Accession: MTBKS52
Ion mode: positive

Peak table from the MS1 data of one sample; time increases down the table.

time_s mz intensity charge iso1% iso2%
267 141.960 2.8e1 - - -
268 112.961 1.1e1 - - -
268 186.961 3.3e1 - - -
269 736.760 1.2e1 - - -
269 419.186 4.1e0 - - -
269 110.022 1.2e1 - - -
269 130.011 9.3e0 - - -
270 737.404 1.4e1 - - -
270 100.512 9.1e0 - - -
270 236.943 7.1e0 - - -
270 611.182 3.0e1 - - -
270 112.021 1.5e1 - - -
270 736.740 1.3e1 - - -
272 579.179 2.3e1 - - -
272 102.032 6.1e0 - - -
273 279.183 2.3e1 - - -
273 193.086 3.0e0 - - -
273 114.973 9.8e0 - - -
274 100.015 3.0e0 - - -
274 758.211 1.3e1 - - -
274 100.508 7.1e0 - - -
274 102.088 6.4e0 - - -
274 117.937 6.1e0 - - -
275 609.184 1.8e1 - - -
275 509.195 3.0e0 - - -
276 788.211 1.9e1 - - -
276 566.164 1.0e1 - - -
276 102.017 5.1e0 - - -
276 721.246 3.0e0 - - -
276 142.973 8.7e0 - - -
277 581.162 2.4e1 - - -
277 143.055 3.0e0 - - -
278 356.233 2.2e1 - - -
278 145.934 1.3e1 - - -
278 182.996 5.3e0 - - -
279 505.192 1.8e1 - - -
280 137.062 2.4e1 - - -
281 165.060 1.6e1 - - -
281 578.168 1.3e1 - - -
281 596.180 2.8e1 - - -
